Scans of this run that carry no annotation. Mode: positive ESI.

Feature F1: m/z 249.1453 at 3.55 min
low (below 10%):
127.0934, 133.0923, 149.0578, 155.0863, 177.0656, 185.0739, 196.9961, 199.0005, 205.1140, 209.1183, 213.1320, 217.0690, 229.1330, 230.1488, 230.2107, 231.0681, 232.0930, 232.1538, 247.0549
high (above 30% of base peak):
249.1447

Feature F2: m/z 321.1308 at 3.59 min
low (below 10%):
119.0833, 125.0258, 133.1024, 137.1346, 166.0922, 171.1134, 197.1040, 198.1872, 204.1218, 207.0402, 208.1303, 222.1455, 237.0986, 241.0869, 250.0803, 251.1893, 261.0710, 268.0270, 273.1269, 287.1498, 291.2042, 302.1764, 305.1721, 319.1068, 319.1998, 319.2318
mid (10-30%):
319.1515
high (above 30% of base peak):
321.1284

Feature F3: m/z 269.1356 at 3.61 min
low (below 10%):
89.0621, 95.0844, 109.1052, 123.1186, 125.0507, 140.1042, 152.1337, 153.0944, 155.0560, 170.0590, 175.0760, 182.1118, 183.0862, 187.1065, 191.1030, 193.0779, 199.8736, 203.1815, 222.1970, 237.0888, 249.1437, 251.1214, 252.1360, 252.1743, 267.1156, 267.2051
mid (10-30%):
267.1517
high (above 30% of base peak):
269.1317

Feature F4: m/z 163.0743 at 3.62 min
mid (10-30%):
100.9449, 136.0684
high (above 30% of base peak):
105.0346

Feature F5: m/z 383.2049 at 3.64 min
mid (10-30%):
95.0860, 97.0586, 97.0703, 105.0253, 113.0892, 119.0844, 141.0914, 149.0930, 179.1187, 193.1189, 196.1392, 207.0916, 211.1340, 220.1366, 221.0901, 255.0838, 265.1785, 306.2039, 311.1622, 337.1681, 345.6937, 346.2123, 363.2623, 365.1636, 366.2134
high (above 30% of base peak):
381.1932, 381.2448, 383.2086

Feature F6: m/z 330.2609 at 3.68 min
low (below 10%):
86.0663, 99.0817, 105.0371, 107.0858, 133.0887, 137.0963, 166.1273, 181.1196, 193.1187, 202.1430, 217.1963, 225.1530, 270.1619, 272.1790, 275.1790, 295.2274, 310.2140, 310.2453, 311.1999, 313.1506, 313.2050, 314.1640
mid (10-30%):
149.0557, 277.2121, 293.2138, 311.2255, 328.2397
high (above 30% of base peak):
330.2582

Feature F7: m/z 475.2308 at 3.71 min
mid (10-30%):
141.0872, 163.0773, 179.0681, 181.0319, 188.0613, 208.1468, 221.0643, 223.1233, 225.0655, 247.0829, 247.1007, 254.1434, 255.1026, 263.2017, 265.1431, 267.1580, 271.0739, 273.1511, 286.1424, 300.1572, 457.2176, 459.3066, 473.2231, 473.2945
high (above 30% of base peak):
233.0739, 249.1053, 250.1114, 473.3352

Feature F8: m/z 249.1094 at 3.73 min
low (below 10%):
109.0977, 128.1243, 133.0831, 147.0834, 155.1054, 161.1148, 162.0655, 165.0117, 173.0507, 173.1198, 184.1368, 187.1020, 189.0895, 189.1121, 191.0009, 194.1317, 197.1185, 203.0650, 209.1129, 214.1498, 222.0102, 223.1076, 232.1264, 233.1411, 247.0740
mid (10-30%):
213.1040
high (above 30% of base peak):
213.1516, 249.1067

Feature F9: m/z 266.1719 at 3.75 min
low (below 10%):
95.0879, 105.0353, 131.0865, 161.1035, 183.1011, 187.1315, 191.1097, 193.0836, 201.0700, 207.1430, 209.1431, 220.0827, 220.1257, 227.0385, 230.1315, 232.1721, 247.0567, 247.1421, 248.1495, 250.1493
mid (10-30%):
100.0782, 105.0727, 133.1068, 150.0888, 247.0982, 249.0908, 249.1392
high (above 30% of base peak):
266.1716

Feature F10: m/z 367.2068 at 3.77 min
low (below 10%):
124.0871, 153.0434, 167.0720, 167.1072, 192.1068, 194.1229, 195.0933, 209.1172, 211.1323, 215.0882, 225.1406, 228.1250, 240.0994, 249.1372, 251.0800, 255.1088, 293.2090, 307.1414, 312.2198, 326.9873, 331.1930, 332.1951, 349.1983, 351.2123, 365.0426
mid (10-30%):
365.1893
high (above 30% of base peak):
365.1337, 367.2104

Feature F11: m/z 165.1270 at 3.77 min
mid (10-30%):
84.9619, 147.1079
high (above 30% of base peak):
97.0478, 97.9928, 103.0521, 105.0198, 108.0463, 109.0613, 121.1028, 124.0864, 155.1047

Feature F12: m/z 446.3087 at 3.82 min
low (below 10%):
144.0888, 155.1061, 179.1373, 214.1126, 227.1274, 235.1305, 239.1611, 245.1133, 260.1856, 278.1764, 409.1960, 411.2299, 427.2875, 428.2817, 429.2203, 444.2052
mid (10-30%):
234.0851, 237.1494, 251.1260, 253.1339, 332.2084, 411.1964, 426.2463, 444.2508, 444.2953
high (above 30% of base peak):
160.0971, 233.0754, 446.3087

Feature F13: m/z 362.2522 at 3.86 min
mid (10-30%):
83.0691, 101.0972, 109.1031, 123.1168, 125.0913, 135.0784, 138.0920, 172.1725, 177.0920, 184.0782, 187.1345, 190.1492, 196.1068, 214.1474, 247.0986, 275.1974, 307.2291, 324.2175, 344.1851
high (above 30% of base peak):
163.0753, 172.1291, 173.1169, 189.1097, 196.1382, 244.1563, 360.2261, 360.2598, 362.2519

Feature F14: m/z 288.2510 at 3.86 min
low (below 10%):
95.0896, 99.0626, 112.0887, 129.0912, 131.0875, 134.0762, 148.0699, 158.1130, 167.1016, 169.0503, 195.1430, 201.0589, 211.1986, 217.1869, 234.1871, 235.1371, 235.2058, 241.1425, 250.1131, 253.1792, 255.1649, 256.0876, 259.0691, 270.2104, 271.1450, 271.1710, 286.1992
high (above 30% of base peak):
288.2513

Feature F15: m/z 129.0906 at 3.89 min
mid (10-30%):
111.1181
high (above 30% of base peak):
129.0883

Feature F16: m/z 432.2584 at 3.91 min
low (below 10%):
87.0585, 100.0434, 104.0717, 111.0727, 135.1170, 180.1425, 193.1171, 198.1440, 214.1275, 215.1651, 216.1658, 227.1322, 233.0755, 242.1384, 242.1997, 247.0988, 264.0912, 270.2113, 272.1510, 272.2149, 377.1675, 395.1865, 415.2081, 416.2698, 430.2261
mid (10-30%):
217.1400, 430.3027
high (above 30% of base peak):
432.2537

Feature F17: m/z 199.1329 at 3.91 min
mid (10-30%):
95.0721, 95.0827, 107.0843, 111.0858, 111.1068, 126.1383, 135.0880, 138.1253, 146.1056, 162.1403, 163.1044, 172.1472, 182.1111
high (above 30% of base peak):
93.0699, 112.1192, 135.1247, 153.1298, 164.1139, 171.1254, 180.1397, 181.1271

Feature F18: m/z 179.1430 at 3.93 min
low (below 10%):
95.0791, 97.0791, 133.0773, 157.9771
mid (10-30%):
91.0481, 105.0727, 133.0165, 135.1214, 147.0368, 161.1038
high (above 30% of base peak):
105.0335, 161.1313, 179.1469

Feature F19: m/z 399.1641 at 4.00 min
mid (10-30%):
123.0406, 181.1269, 208.1378, 213.1136, 381.2131
high (above 30% of base peak):
95.0876, 97.0693, 125.0906, 149.0621, 173.1123, 195.0966, 209.1085, 211.0830, 216.1569, 216.1924, 249.1049, 272.2295, 279.1107, 283.1309, 285.1673, 293.2082, 335.1645, 339.1544, 361.1679, 380.2660, 397.1758, 397.2205, 397.3061

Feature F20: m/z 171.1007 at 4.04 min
low (below 10%):
79.0548, 83.0869, 85.0651, 91.0545, 92.0676, 93.0212, 93.0359, 93.0691, 95.0845, 97.0296, 97.0878, 97.1010, 99.0264, 100.0493, 102.0178, 108.0893, 126.0831, 129.0589, 135.0796, 135.1262, 153.0921, 157.8835
mid (10-30%):
99.0447, 101.0234, 107.0841, 111.0440, 125.0961
high (above 30% of base peak):
171.0992

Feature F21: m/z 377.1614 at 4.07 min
mid (10-30%):
89.0625, 142.1209, 159.1028, 203.1217, 209.1695, 230.0742, 244.0924, 325.1455, 359.1924, 375.2561
high (above 30% of base peak):
163.0764, 184.1353, 187.1137, 196.1317, 197.1151, 215.0282, 238.1110, 251.1974, 258.0971, 277.2249, 323.1913, 339.2112, 341.1880, 358.2298, 359.2288, 361.2171, 375.1373, 375.1809

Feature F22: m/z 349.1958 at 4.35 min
low (below 10%):
95.0848, 135.0413, 137.1013, 160.1031, 165.0907, 167.0885, 175.1034, 179.0722, 188.1324, 195.1413, 203.1125, 203.1306, 213.1351, 217.1214, 233.1204, 251.0933, 251.1499, 271.0482, 282.0915, 293.2136, 303.1585, 330.1555, 331.1432, 331.1895, 333.1856, 347.1515, 347.2150
high (above 30% of base peak):
349.1929

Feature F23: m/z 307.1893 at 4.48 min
high (above 30% of base peak):
93.0599, 95.0522, 95.0893, 105.0603, 107.0483, 113.0604, 119.0530, 119.0876, 133.0666, 137.0936, 145.0676, 163.1107, 171.1123, 179.0835, 187.1440, 205.1588, 233.1530, 245.1608, 247.1342, 261.1827, 271.1553, 273.1851, 288.1548, 289.1730, 291.1620, 291.1940, 305.1202, 305.1659

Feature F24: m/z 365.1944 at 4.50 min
low (below 10%):
163.1067, 177.1237, 179.1048, 181.0946, 189.0878, 193.0779, 198.9973, 223.0876, 251.1361, 261.1213, 263.1201, 291.1734, 293.1348, 307.1492, 311.1409, 327.2612, 346.1965, 349.1898, 363.1794
mid (10-30%):
195.0957, 221.1169, 261.1452, 273.1032, 279.1208, 319.1545, 347.1598, 363.2820
high (above 30% of base peak):
365.1948

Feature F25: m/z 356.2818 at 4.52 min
low (below 10%):
83.0822, 84.0874, 95.0797, 108.0905, 109.1029, 114.1076, 133.0306, 167.1122, 170.1535, 171.1911, 185.0848, 186.1498, 187.0949, 189.0995, 198.1334, 265.2560, 268.1483, 310.2675, 337.2436, 338.2240, 339.1853, 339.2392, 341.1802, 346.1530, 354.2065, 354.2396
mid (10-30%):
263.2370
high (above 30% of base peak):
170.1875

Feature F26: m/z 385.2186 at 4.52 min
low (below 10%):
97.1024, 111.0786, 133.0989, 137.0599, 141.0610, 181.0768, 198.1523, 198.1873, 199.1293, 211.0880, 213.1429, 221.1264, 223.0938, 225.1001, 242.1714, 251.1797, 295.2009, 335.2049, 367.2184, 369.2766
mid (10-30%):
251.1399, 258.2082, 267.1186, 297.1349, 367.2563
high (above 30% of base peak):
195.0979, 383.2081, 385.2166

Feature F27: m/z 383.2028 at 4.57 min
low (below 10%):
99.0435, 109.0177, 145.0910, 149.0511, 167.0992, 193.1146, 195.0185, 195.1010, 198.1446, 198.1814, 223.0889, 231.1666, 245.0486, 249.1254, 267.0987, 287.1619, 295.1084, 317.2152, 329.1779, 347.1778, 367.2306, 381.1350
mid (10-30%):
196.1703, 251.1382, 335.2209, 381.1902
high (above 30% of base peak):
381.2245, 383.2041

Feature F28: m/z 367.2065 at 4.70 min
low (below 10%):
117.0682, 154.1729, 165.1277, 175.0985, 177.0941, 195.0478, 223.0787, 224.0919, 243.0776, 250.1161, 251.1100, 260.0652, 281.1262, 331.1958, 349.1897, 351.1896, 351.2111, 351.2462, 365.3164
mid (10-30%):
207.0958, 223.1010, 249.1125, 263.1295, 279.1152
high (above 30% of base peak):
195.0970, 365.1373, 365.1913, 367.2058

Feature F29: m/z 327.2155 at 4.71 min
mid (10-30%):
95.0822, 111.0793, 111.1128, 147.0742, 154.1159, 179.1424, 209.1010, 245.1376, 293.1660, 309.1034, 311.2209
high (above 30% of base peak):
125.0958, 157.1143, 165.0758, 193.1282, 245.1936, 273.1828, 289.1772, 291.1928, 292.1990, 293.2190, 307.2134, 308.2148, 309.1916, 310.1854, 311.1979, 325.1590, 325.2052

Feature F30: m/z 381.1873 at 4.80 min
low (below 10%):
122.1125, 155.1157, 190.1221, 211.0947, 233.1237, 251.1324, 265.0984, 366.2346
mid (10-30%):
84.0381, 109.1004, 130.0494, 139.0989, 195.0858, 209.1131, 235.2054, 240.0791, 289.1813, 333.2069, 335.1828, 343.2314, 347.2294, 363.2140, 364.2374, 379.1475, 379.2458
high (above 30% of base peak):
148.0591, 379.2063, 381.1921

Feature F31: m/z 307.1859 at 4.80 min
mid (10-30%):
95.0495, 107.0518, 119.0816, 121.0634, 125.0872, 135.0806, 135.0959, 143.1086, 163.1104, 175.1064, 176.0898, 177.0968, 179.1140, 185.0985, 189.1090, 190.1094, 191.1183, 245.1389, 259.1430, 271.1690, 273.1722, 287.1628, 288.1130, 288.1667
high (above 30% of base peak):
289.1786, 291.1976, 305.1856, 307.1855

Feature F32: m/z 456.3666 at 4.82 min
low (below 10%):
94.0749, 107.0855, 111.0853, 137.0851, 140.1170, 154.1211, 166.1190, 167.1228, 179.1031, 184.0950, 185.1327, 192.1065, 195.1011, 203.1443, 211.0935, 223.1245, 239.1194, 269.1416, 284.2158, 323.0824, 367.1673, 437.2551, 439.2607, 454.2811, 454.3552
mid (10-30%):
202.1417
high (above 30% of base peak):
184.1334, 456.3671

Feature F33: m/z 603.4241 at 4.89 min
low (below 10%):
179.1062, 249.2176, 259.2004, 265.2073, 363.2275, 601.3762
mid (10-30%):
157.0880, 175.1506, 189.1078, 195.1041, 195.1367, 223.0902, 223.1329, 262.1029, 277.1891, 277.2189, 291.1569, 291.1955, 294.2089, 297.2227, 333.1949, 365.1927, 601.4040
high (above 30% of base peak):
261.1107, 275.1932, 293.2100, 365.1318, 367.2113

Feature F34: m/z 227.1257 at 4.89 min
mid (10-30%):
84.0935, 97.1020, 113.0289, 130.0949, 134.1039, 137.0868, 162.1313, 181.1243, 190.1616, 191.1688, 208.2062, 210.1633, 211.0688
high (above 30% of base peak):
95.0918, 97.0248, 125.1027, 127.1070, 130.1174, 149.0569, 155.1110, 163.1156, 191.1099, 195.1348, 198.1840, 201.1001, 209.1097, 209.1504, 227.1242

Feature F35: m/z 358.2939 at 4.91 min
mid (10-30%):
111.1123, 133.0908, 161.0962, 179.1006, 197.1177, 198.1189, 205.1279, 206.1181, 215.1320, 224.1318, 225.1152, 243.1166, 248.2421, 277.2149, 321.2432, 339.2160, 339.2468, 341.2481, 356.1845
high (above 30% of base peak):
121.1012, 163.0757, 247.2333, 265.2516, 296.2368, 323.2912, 341.1981, 356.2586, 356.3063

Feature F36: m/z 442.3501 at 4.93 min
low (below 10%):
102.0548, 124.0631, 124.0785, 125.0764, 131.0714, 159.1169, 160.0760, 177.1612, 185.0980, 191.1629, 196.1068, 233.0253, 236.1489, 239.1777, 261.2020, 277.2101, 293.2167, 325.1772, 336.1359, 352.2849, 408.3117, 422.2561, 423.2480, 440.3170
mid (10-30%):
160.0973, 440.2249
high (above 30% of base peak):
233.0735, 442.3519

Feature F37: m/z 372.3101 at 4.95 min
low (below 10%):
90.0573, 91.0325, 97.0675, 115.0810, 119.0918, 131.0522, 137.0864, 149.1286, 179.1642, 184.1312, 209.1707, 214.1620, 219.2304, 232.0889, 257.0658, 294.2887, 303.1943, 319.2035, 353.1593, 354.3048, 355.2039, 356.2310, 370.2446, 370.2715, 370.3089, 370.3394
mid (10-30%):
194.1146
high (above 30% of base peak):
372.3094

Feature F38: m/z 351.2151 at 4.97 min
low (below 10%):
97.0651, 99.0453, 105.0723, 119.0891, 121.0661, 123.0741, 127.0673, 156.0923, 167.0651, 173.0914, 179.1139, 186.0750, 188.1370, 207.0973, 209.1157, 211.1309, 225.1069, 237.1351, 250.1157, 261.1271, 291.1955, 299.2040, 320.2408, 333.1815
mid (10-30%):
333.2199, 335.2084
high (above 30% of base peak):
349.1973, 351.2117

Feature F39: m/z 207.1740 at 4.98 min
low (below 10%):
91.8923, 95.0417, 97.0278, 107.0848, 109.1001, 121.0494, 147.0832, 161.1303
mid (10-30%):
79.0540, 91.0497, 93.0692, 95.0726, 95.0829, 99.0167, 119.0880, 123.0840, 127.0642, 137.0197, 147.1143, 149.0906, 163.1167, 189.1587, 190.1558, 191.1784
high (above 30% of base peak):
171.1145, 189.1312, 207.1716

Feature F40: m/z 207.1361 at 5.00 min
low (below 10%):
141.9989, 189.9563, 190.1282, 190.1643
mid (10-30%):
83.0843, 95.0852, 99.0466, 109.0996, 127.0796, 135.1197, 145.0981, 147.1099, 149.0919, 150.1027, 161.1350, 163.1155, 171.1177, 189.0816, 189.1628, 191.1118
high (above 30% of base peak):
93.0699, 189.1310, 207.1351

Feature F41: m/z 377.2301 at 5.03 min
low (below 10%):
107.0942, 125.0958, 137.0619, 137.0985, 149.0593, 150.0668, 155.1177, 185.1060, 193.1171, 201.1598, 221.1157, 233.0706, 237.1048, 245.1730, 252.1687, 261.0795, 263.2315, 278.1980, 303.2431, 333.1958, 358.2322, 359.2057, 360.1892, 360.2152, 375.1620, 375.2128, 375.2761
high (above 30% of base peak):
377.2290

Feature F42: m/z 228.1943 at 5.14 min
mid (10-30%):
85.0970, 95.0847, 99.0761, 109.1041, 113.0188, 127.0691, 129.0888, 130.1217, 135.1147, 149.0568, 163.1111, 167.1120, 171.0768, 171.1126, 173.0813, 181.1248, 182.1225, 182.1989, 201.1292, 201.1980, 209.1975, 210.1431, 210.1793
high (above 30% of base peak):
127.1130, 191.1040, 200.1956, 209.1151, 209.1535

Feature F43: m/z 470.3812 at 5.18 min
low (below 10%):
109.1029, 111.0796, 152.1055, 168.1295, 171.1157, 186.1509, 189.1240, 197.1198, 203.0889, 223.1240, 225.1150, 233.0716, 241.1829, 259.1440, 261.1116, 277.1862, 277.2185, 293.2168, 295.2233, 298.2694, 342.2638, 369.1838, 450.2994, 468.2722, 468.3067
mid (10-30%):
188.1269
high (above 30% of base peak):
170.1151, 470.3806

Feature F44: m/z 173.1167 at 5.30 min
mid (10-30%):
109.1022, 125.0940, 136.1212, 150.0062
high (above 30% of base peak):
155.1101, 173.1195

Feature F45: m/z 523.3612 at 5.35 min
low (below 10%):
135.0804, 143.1097, 153.1314, 159.0984, 179.1445, 193.1241, 195.1047, 275.2012, 294.2124
mid (10-30%):
95.0812, 99.0784, 111.0803, 139.1137, 151.1121, 157.0799, 163.1124, 165.1259, 229.1441, 259.2107, 278.2201, 296.2236, 311.2162, 335.2191
high (above 30% of base peak):
277.2130, 293.2078, 295.2246, 521.2975, 523.3607

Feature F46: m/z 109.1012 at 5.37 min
low (below 10%):
108.0926
mid (10-30%):
109.0631
high (above 30% of base peak):
109.1016

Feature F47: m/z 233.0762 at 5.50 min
low (below 10%):
113.0984, 123.1201, 130.0974, 133.1014, 173.0894, 214.1839, 217.0994, 217.1705, 217.1976
high (above 30% of base peak):
233.0765

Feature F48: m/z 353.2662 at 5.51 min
low (below 10%):
93.0679, 109.0969, 110.1019, 113.0980, 123.1129, 125.0980, 161.1310, 253.1697, 293.1962, 317.2135
mid (10-30%):
95.0876, 135.1176, 149.1282, 163.1463, 179.1421, 191.1413, 195.1014, 222.1175, 243.2054, 261.1758, 262.2273, 263.1257, 277.2100, 334.2101, 335.2494
high (above 30% of base peak):
221.1094, 261.2223, 351.2115

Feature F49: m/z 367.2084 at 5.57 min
low (below 10%):
121.0294, 193.1032, 195.0563, 197.1514, 198.1897, 208.1060, 209.1536, 211.0970, 229.1363, 240.0921, 249.1104, 256.1259, 273.1791, 277.2103, 347.2195, 349.2274, 351.2691
mid (10-30%):
165.1286, 195.0771, 195.0967, 221.1182, 227.1731, 291.1908, 365.0984, 365.2202
high (above 30% of base peak):
207.0983, 365.1350, 367.2114

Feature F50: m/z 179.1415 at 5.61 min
low (below 10%):
91.0559, 107.0845, 108.0890, 109.1037, 113.0948, 119.0858, 121.0874, 133.1045, 138.1521, 161.8444, 162.1309, 163.1081
mid (10-30%):
105.0729, 161.1332
high (above 30% of base peak):
179.1399

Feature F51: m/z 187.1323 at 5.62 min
low (below 10%):
91.0510, 98.1018, 109.0969, 123.1096, 134.0925, 151.1019, 170.1228
mid (10-30%):
116.1091, 124.1221, 169.1234
high (above 30% of base peak):
187.1296

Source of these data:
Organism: Homo sapiens
Mass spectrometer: maXis
Preparation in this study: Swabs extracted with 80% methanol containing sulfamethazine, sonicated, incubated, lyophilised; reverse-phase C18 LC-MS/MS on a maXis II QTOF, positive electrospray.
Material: skin swab
Extract: 80% methanol
Clinical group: deceased
Treatment: decomposition of donor body outdoors
Method: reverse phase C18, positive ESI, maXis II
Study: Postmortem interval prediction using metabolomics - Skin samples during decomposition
